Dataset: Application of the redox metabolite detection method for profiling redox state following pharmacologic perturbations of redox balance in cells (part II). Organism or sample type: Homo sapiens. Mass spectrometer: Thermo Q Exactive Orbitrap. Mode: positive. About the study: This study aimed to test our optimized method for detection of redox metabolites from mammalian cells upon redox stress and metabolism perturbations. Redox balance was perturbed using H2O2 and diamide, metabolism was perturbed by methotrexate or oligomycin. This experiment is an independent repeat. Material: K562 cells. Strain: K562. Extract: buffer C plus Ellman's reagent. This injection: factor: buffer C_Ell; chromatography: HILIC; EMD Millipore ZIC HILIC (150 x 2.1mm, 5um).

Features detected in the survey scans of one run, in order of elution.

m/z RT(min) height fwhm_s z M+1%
192.074 7.26 8.1e5 17 - -
211.105 7.26 8.1e5 13 - -
786.163 7.26 6.1e5 15 1 50
160.097 7.26 6.1e5 13 - -
75.076 7.26 3.8e5 15 - -
354.201 7.26 3.3e5 19 - -
154.026 7.26 3.0e5 17 - -
121.081 7.26 2.8e5 15 - -
116.044 7.26 2.6e5 11 - -
171.138 7.26 2.3e5 229 - -
808.142 7.26 2.1e5 13 - -
390.147 7.26 1.8e5 9 - -
275.097 7.26 1.7e5 11 - -
247.078 7.26 1.3e5 11 - -
418.961 7.26 1.3e5 15 - -
191.164 7.26 1.2e5 78 - -
136.021 7.26 1.2e5 74 - -
179.106 7.26 1.1e5 108 - -
158.092 7.29 1.0e6 15 - -
116.079 7.29 5.1e5 15 - -
116.081 7.29 3.7e5 17 - -
227.079 7.29 2.4e5 15 - -
409.269 7.29 1.8e5 19 - -
219.174 7.29 1.6e5 69 - -
378.139 7.29 1.6e5 9 - -
229.090 7.29 1.1e5 9 - -
74.060 7.29 1.0e5 67 - -
330.008 7.29 9.8e4 17 - -
144.102 7.33 2.7e5 11 - -
251.000 7.33 1.8e5 227 - -
381.179 7.33 1.7e5 13 - -
83.060 7.33 1.5e5 61 - -
450.154 7.33 1.5e5 9 - -
597.111 7.33 1.4e5 13 - -
137.079 7.37 9.5e5 6 - -
575.129 7.37 4.1e5 17 1 29
154.044 7.37 2.9e5 152 - -
455.169 7.37 2.5e5 9 - -
371.150 7.37 2.2e5 13 - -
163.133 7.37 1.8e5 33 - -
251.054 7.37 1.4e5 37 - -
158.096 7.37 1.4e5 17 - -
440.205 7.37 1.4e5 13 - -
236.998 7.37 1.3e5 28 - -
445.164 7.37 1.2e5 17 - -
166.086 7.37 1.1e5 33 - -
451.302 7.37 7.4e4 15 - -
263.076 7.40 6.7e5 22 - -
285.057 7.40 5.8e5 19 - -
171.090 7.40 4.1e5 15 - -
182.072 7.40 3.9e5 9 - -
220.037 7.40 3.5e5 13 - -
126.102 7.40 2.7e5 15 - -
172.120 7.40 2.5e5 15 - -
372.958 7.40 2.3e5 15 - -
536.165 7.40 2.2e5 229 - -
91.054 7.40 1.9e5 17 - -
394.941 7.40 1.7e5 17 - -
137.060 7.40 1.7e5 15 - -
252.048 7.40 1.7e5 22 - -
301.031 7.40 1.5e5 17 - -
244.165 7.40 1.4e5 13 - -
385.218 7.40 1.4e5 13 - -
208.169 7.40 1.3e5 69 - -
215.064 7.40 1.2e5 11 - -
462.146 7.40 1.2e5 69 - -
582.271 7.40 1.2e5 24 - -
198.128 7.40 1.1e5 17 - -
288.202 7.40 1.1e5 17 - -
248.016 7.40 1.1e5 28 - -
310.150 7.40 1.0e5 9 - -
664.459 7.40 9.1e4 15 - -
222.043 7.40 8.9e4 9 - -
214.099 7.40 8.5e4 22 - -
298.096 7.40 8.4e4 22 - -
366.115 7.40 8.2e4 11 - -
188.101 7.44 9.9e5 15 - -
174.085 7.44 7.2e5 15 - -
145.099 7.44 6.3e5 15 - -
219.097 7.44 3.5e5 15 - -
171.074 7.44 3.1e5 13 - -
183.078 7.44 2.7e5 22 - -
236.072 7.44 2.3e5 22 - -
191.105 7.44 2.1e5 15 - -
782.564 7.44 2.1e5 17 - -
142.096 7.44 2.1e5 13 - -
170.100 7.44 2.0e5 9 - -
130.067 7.44 1.9e5 13 - -
118.065 7.44 1.8e5 15 - -
429.100 7.44 1.6e5 13 - -
344.133 7.44 1.4e5 13 - -
496.145 7.44 1.4e5 20 - -
210.196 7.44 1.3e5 37 - -
209.068 7.44 1.1e5 22 - -
107.049 7.44 1.1e5 15 - -
620.435 7.44 9.6e4 17 - -
375.042 7.44 8.6e4 11 - -
95.049 7.44 6.8e4 11 - -
214.126 7.44 6.5e4 17 - -
175.058 7.47 4.6e5 15 - -
277.089 7.47 4.3e5 15 - -
121.065 7.47 3.4e5 17 - -
182.088 7.47 2.0e5 11 - -
264.079 7.47 1.2e5 13 - -
127.076 7.47 1.1e5 13 - -
360.362 7.47 9.1e4 11 - -
261.054 7.47 9.1e4 17 - -
170.082 7.47 7.8e4 13 - -
199.169 7.51 1.3e5 152 - -
195.101 7.51 1.2e5 11 - -
154.134 7.51 8.9e4 17 - -
260.196 7.51 8.7e4 24 - -
758.566 7.51 8.6e4 17 - -
304.247 7.51 7.9e4 22 - -
560.469 7.51 7.2e4 9 - -
183.160 7.51 6.2e4 13 - -
170.129 7.51 5.2e4 9 - -
308.133 7.55 1.8e5 18 - -
203.223 7.55 1.4e5 56 - -
440.053 7.55 9.3e4 17 - -
150.076 7.55 8.9e4 11 - -
123.092 7.55 8.8e4 20 - -
128.070 7.55 8.2e4 17 - -
248.026 7.55 7.8e4 15 - -
358.233 7.55 7.2e4 20 - -
156.987 7.55 6.1e4 9 - -
148.097 7.58 7.7e5 17 - -
189.087 7.58 3.3e5 13 - -
448.363 7.58 1.5e5 28 - -
273.108 7.58 1.4e5 26 - -
235.128 7.58 1.2e5 15 - -
151.096 7.58 1.1e5 71 - -
133.061 7.58 9.6e4 9 - -
255.008 7.58 8.6e4 17 - -
285.091 7.58 8.1e4 13 - -
227.102 7.58 6.2e4 15 - -
161.092 7.62 1.7e5 13 - -
431.384 7.62 1.5e5 63 - -
428.275 7.62 1.2e5 35 - -
146.092 7.62 9.1e4 15 - -
576.409 7.62 8.7e4 24 - -
186.076 7.62 8.7e4 9 - -
222.097 7.62 8.4e4 17 - -
90.091 7.62 6.8e4 17 - -
440.267 7.62 5.7e4 11 - -
400.243 7.62 5.2e4 13 - -
162.119 7.65 9.2e5 15 - -
276.143 7.65 3.7e5 13 - -
128.953 7.65 1.9e5 17 - -
146.980 7.65 1.6e5 61 - -
237.196 7.65 1.3e5 71 - -
224.058 7.65 1.2e5 17 - -
307.064 7.65 1.2e5 22 - -
464.373 7.65 1.1e5 56 - -
374.062 7.65 9.6e4 17 - -
537.165 7.65 9.4e4 20 - -
154.086 7.65 6.3e4 9 - -
163.109 7.69 6.5e5 13 - -
233.063 7.69 4.5e5 17 - -
236.014 7.69 4.3e5 28 - -
417.208 7.69 1.9e5 13 - -
285.081 7.69 1.5e5 13 - -
252.997 7.69 1.3e5 39 - -
162.057 7.73 3.9e5 13 - -
162.126 7.73 2.6e5 9 - -
119.085 7.73 1.9e5 63 - -
162.097 7.73 1.7e5 9 - -
162.088 7.73 1.3e5 13 - -
123.040 7.73 1.3e5 58 - -
102.091 7.73 1.2e5 15 - -
230.113 7.73 1.2e5 24 - -
153.040 7.73 1.2e5 15 - -
100.112 7.73 1.0e5 50 - -
83.060 7.73 8.8e4 17 - -
325.143 7.73 8.6e4 43 - -
146.045 7.73 8.2e4 17 - -
201.087 7.73 7.2e4 9 - -
371.112 7.76 1.7e5 15 - -
252.095 7.76 1.1e5 28 - -
230.006 7.76 1.0e5 30 - -
532.384 7.76 9.4e4 30 - -
170.129 7.76 7.5e4 15 - -
243.095 7.76 6.8e4 15 - -
279.101 7.80 2.4e5 93 - -
162.122 7.80 2.0e5 20 - -
251.075 7.80 1.5e5 11 - -
172.169 7.80 9.5e4 37 - -
159.117 7.80 9.2e4 33 - -
255.008 7.80 8.9e4 22 - -
230.186 7.84 6.3e5 17 1 12
193.095 7.84 4.0e5 56 - -
405.569 7.84 3.0e5 11 - -
129.066 7.84 1.6e5 15 - -
316.188 7.84 1.5e5 24 - -
179.106 7.84 1.3e5 39 - -
125.071 7.84 1.1e5 24 - -
854.093 7.84 1.1e5 15 - -
225.098 7.84 1.1e5 20 - -
407.110 7.84 1.0e5 15 - -
532.084 7.84 1.0e5 9 - -
407.075 7.84 1.0e5 11 - -
226.025 7.84 9.1e4 20 - -
488.177 7.84 8.8e4 11 - -
448.991 7.84 8.6e4 11 - -
134.081 7.84 8.5e4 20 - -
130.142 7.84 7.8e4 22 - -
192.978 7.84 6.5e4 11 - -
186.160 7.84 6.4e4 24 - -
250.188 7.84 5.6e4 24 - -
762.592 7.84 5.4e4 9 - -
277.089 7.87 1.0e6 13 1 9
156.102 7.87 8.9e5 13 - -
219.026 7.87 6.4e5 13 - -
198.097 7.87 5.7e5 17 - -
145.049 7.87 5.5e5 17 1 10
213.063 7.87 4.7e5 15 - -
127.039 7.87 3.9e5 17 - -
85.028 7.87 3.3e5 17 - -
832.113 7.87 2.6e5 13 1 29
386.146 7.87 1.9e5 13 - -
274.187 7.87 1.9e5 17 - -
413.083 7.87 1.8e5 15 - -
414.140 7.87 1.8e5 15 - -
392.192 7.87 1.8e5 13 - -
112.076 7.87 1.6e5 11 - -
163.060 7.87 1.4e5 15 - -
89.034 7.87 1.2e5 15 - -
590.123 7.87 1.2e5 11 - -
399.080 7.87 1.1e5 13 - -
171.090 7.87 9.8e4 28 - -
216.066 7.87 9.1e4 13 - -
195.074 7.87 9.0e4 20 - -
115.123 7.87 8.9e4 24 - -
293.063 7.87 8.8e4 13 - -
374.062 7.87 7.1e4 11 - -
160.043 7.87 7.1e4 26 - -
224.064 7.87 6.7e4 11 - -
538.163 7.87 6.1e4 9 - -
440.267 7.87 5.9e4 22 - -
589.091 7.87 5.0e4 13 - -
391.101 7.91 6.0e5 13 - -
147.022 7.91 5.8e5 24 - -
261.120 7.91 3.6e5 22 - -
220.070 7.91 1.9e5 9 - -
390.105 7.91 1.4e5 13 - -
221.113 7.91 1.3e5 13 - -
389.214 7.91 1.1e5 13 - -
203.139 7.91 8.7e4 11 - -
281.029 7.91 8.1e4 15 - -
222.097 7.91 8.1e4 15 - -
160.097 7.91 5.5e4 15 - -
241.129 7.94 4.8e5 13 - -
249.108 7.94 3.4e5 13 - -
143.081 7.94 1.2e5 15 - -
157.097 7.94 6.4e4 13 - -
102.055 7.94 6.1e4 15 - -
169.133 7.94 5.5e4 24 - -
148.097 7.98 9.3e5 17 - -
130.086 7.98 1.9e5 17 - -
256.081 7.98 1.1e5 15 - -
105.074 7.98 1.0e5 13 - -
401.114 7.98 8.2e4 22 - -
163.075 7.98 7.4e4 35 - -
246.108 7.98 7.3e4 17 - -
189.123 7.98 7.1e4 13 - -
399.144 7.98 7.1e4 20 - -
414.177 7.98 6.8e4 17 - -
330.058 7.98 6.4e4 13 - -
215.223 7.98 5.8e4 22 - -
244.129 8.02 9.3e5 17 1 12
376.026 8.02 6.7e5 37 - -
149.027 8.02 5.8e5 13 - -
314.084 8.02 5.6e5 15 1 19
274.092 8.02 4.6e5 15 1 11
204.009 8.02 2.8e5 9 - -
236.149 8.02 2.6e5 17 - -
181.008 8.02 2.0e5 13 - -
405.189 8.02 1.9e5 20 - -
210.017 8.02 1.3e5 9 - -
355.233 8.02 1.1e5 11 - -
191.164 8.02 1.1e5 41 - -
172.067 8.02 1.1e5 9 - -
440.205 8.02 1.1e5 26 - -
147.162 8.02 1.1e5 26 - -
400.080 8.02 1.0e5 13 - -
287.134 8.02 8.4e4 19 - -
337.160 8.02 8.0e4 13 - -
246.181 8.02 7.7e4 11 - -
150.058 8.02 7.2e4 20 - -
74.060 8.02 6.1e4 15 - -
384.179 8.02 5.5e4 11 - -
560.469 8.02 5.5e4 22 - -
86.096 8.02 5.4e4 13 - -
288.166 8.05 1.4e5 13 - -
471.292 8.05 1.1e5 15 - -
205.086 8.05 7.0e4 24 - -
183.160 8.05 6.4e4 22 - -
157.133 8.05 6.2e4 17 - -
333.030 8.05 6.0e4 9 - -
225.196 8.05 5.5e4 22 - -
146.159 8.05 5.5e4 11 - -
238.180 8.05 4.9e4 11 - -
224.113 8.09 2.0e5 17 - -
377.030 8.09 1.5e5 24 - -
269.110 8.09 9.5e4 9 - -
403.010 8.09 9.0e4 9 - -
177.113 8.09 6.7e4 20 - -
116.107 8.09 5.8e4 15 - -
247.128 8.12 7.1e5 15 1 11
209.003 8.12 2.6e5 13 - -
203.066 8.12 1.6e5 15 - -
100.076 8.12 8.8e4 37 - -
198.128 8.12 8.0e4 26 - -
263.052 8.12 7.6e4 9 - -
225.048 8.12 7.5e4 11 - -
175.043 8.12 6.0e4 13 - -
123.117 8.12 5.5e4 9 - -
100.039 8.12 4.9e4 11 - -
279.118 8.16 3.9e5 13 1 13
530.997 8.16 3.9e5 9 - -
207.086 8.16 2.6e5 13 - -
231.145 8.16 1.5e5 17 - -
242.123 8.16 1.5e5 11 - -
226.082 8.16 1.4e5 26 - -
270.154 8.16 1.3e5 11 - -
243.108 8.16 9.9e4 22 - -
283.139 8.16 8.5e4 17 - -
235.169 8.16 8.5e4 33 - -
83.060 8.16 6.5e4 22 - -
248.124 8.16 6.2e4 17 - -
191.066 8.16 5.7e4 24 - -
438.378 8.16 5.6e4 9 - -
361.207 8.20 3.4e5 13 - -
406.131 8.20 1.8e5 39 - -
117.066 8.20 1.4e5 17 - -
375.223 8.20 1.2e5 11 - -
186.076 8.20 1.1e5 11 - -
213.015 8.20 1.0e5 11 - -
221.113 8.20 9.7e4 11 - -
523.053 8.20 9.1e4 9 - -
291.021 8.20 8.8e4 11 - -
378.942 8.20 8.2e4 17 - -
150.112 8.20 6.8e4 20 - -
353.120 8.20 5.9e4 26 - -
265.179 8.20 5.6e4 17 - -
269.039 8.23 1.0e6 11 - -
259.092 8.23 7.7e5 13 - -
204.086 8.23 4.3e5 15 - -
398.008 8.23 3.2e5 35 - -
227.102 8.23 3.2e5 28 - -
245.113 8.23 2.7e5 26 - -
395.132 8.23 2.0e5 15 - -
276.144 8.23 1.7e5 13 - -
565.055 8.23 1.6e5 11 - -
626.741 8.23 1.6e5 35 - -
150.076 8.23 1.1e5 11 - -
444.244 8.23 1.1e5 11 - -
173.021 8.23 1.0e5 9 - -
576.409 8.23 9.8e4 32 - -
158.096 8.23 9.0e4 41 - -
539.031 8.23 7.9e4 9 - -
358.233 8.23 7.6e4 17 - -
304.248 8.23 7.4e4 28 - -
436.341 8.23 7.0e4 19 - -
131.118 8.23 6.1e4 24 - -
334.139 8.23 5.6e4 9 - -
154.086 8.23 5.6e4 24 - -
319.020 8.27 3.6e5 15 - -
120.011 8.27 3.1e5 9 - -
260.123 8.27 2.6e5 17 - -
694.023 8.27 8.6e4 9 - -
181.990 8.27 8.4e4 11 - -
620.434 8.27 7.8e4 30 - -
399.250 8.27 7.3e4 39 - -
488.357 8.27 7.2e4 30 - -
120.056 8.27 6.1e4 22 - -
155.106 8.27 5.5e4 19 - -
229.957 8.30 7.3e5 17 - -
90.055 8.30 5.1e5 15 - -
211.947 8.30 3.4e5 17 - -
357.964 8.30 2.0e5 19 - -
70.776 8.30 1.7e5 13 - -
183.965 8.30 1.3e5 13 - -
139.975 8.30 1.3e5 11 - -
531.051 8.30 1.2e5 9 - -
90.091 8.30 7.4e4 13 - -
127.050 8.30 6.8e4 11 - -
352.110 8.30 6.8e4 9 - -
272.999 8.34 7.9e5 17 1 11
319.024 8.34 5.7e5 15 - -
262.128 8.34 4.2e5 15 - -
641.010 8.34 3.5e5 11 - -
70.777 8.34 3.2e5 13 - -
260.160 8.34 2.9e5 13 - -
318.979 8.34 2.7e5 15 - -
358.957 8.34 2.6e5 17 - -
254.069 8.34 2.4e5 15 - -
428.123 8.34 2.1e5 15 - -
344.993 8.34 2.0e5 19 - -
332.075 8.34 1.7e5 15 - -
